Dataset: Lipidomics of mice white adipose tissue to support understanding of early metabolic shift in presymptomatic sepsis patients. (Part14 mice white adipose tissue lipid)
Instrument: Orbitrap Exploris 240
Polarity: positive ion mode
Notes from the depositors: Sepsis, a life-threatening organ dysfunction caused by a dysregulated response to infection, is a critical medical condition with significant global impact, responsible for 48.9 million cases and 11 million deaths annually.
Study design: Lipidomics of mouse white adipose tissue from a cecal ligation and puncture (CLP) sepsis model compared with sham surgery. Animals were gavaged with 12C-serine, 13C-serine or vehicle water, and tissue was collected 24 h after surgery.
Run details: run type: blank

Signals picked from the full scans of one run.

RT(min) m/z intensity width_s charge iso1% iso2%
14.93 565.354 1.4e5 7 - - -
14.93 746.560 1.2e5 9 - - -
14.93 789.570 1.2e5 5 - - -
14.93 210.110 1.0e5 113 - - -
14.93 459.362 9.9e4 9 - - -
14.93 612.163 9.7e4 18 - - -
14.93 646.474 9.5e4 30 - - -
14.93 521.829 9.2e4 12 - - -
14.93 573.359 9.1e4 6 - - -
14.93 736.500 7.9e4 6 - - -
14.93 721.208 7.4e4 9 - - -
14.93 691.505 7.3e4 7 - - -
14.93 535.335 7.1e4 17 - - -
14.93 578.437 6.3e4 5 - - -
14.94 774.565 1.5e5 10 - - -
14.94 682.180 1.4e5 11 - - -
14.94 543.842 1.4e5 7 - - -
14.94 869.147 1.3e5 11 - - -
14.94 716.521 1.3e5 8 - - -
14.94 609.881 1.2e5 5 - - -
14.94 798.263 1.2e5 16 - - -
14.94 321.264 9.9e4 20 - - -
14.94 672.491 9.3e4 19 - - -
14.94 897.666 9.0e4 28 - - -
14.94 652.412 8.4e4 24 - - -
14.94 762.562 7.6e4 15 - - -
14.94 379.014 7.4e4 25 - - -
14.94 224.956 7.2e4 45 - - -
14.94 236.168 6.8e4 5 - - -
14.94 584.438 6.8e4 10 - - -
14.94 227.449 5.5e4 7 - - -
14.95 875.651 1.1e5 29 - - -
14.95 726.661 1.1e5 20 - - -
14.95 761.679 8.5e4 11 - - -
14.95 895.000 8.2e4 14 - - -
14.95 540.410 7.7e4 33 - - -
14.95 817.942 7.3e4 7 - - -
14.95 690.269 7.1e4 5 - - -
14.96 537.148 7.7e4 38 - - -
14.96 498.400 6.4e4 7 - - -
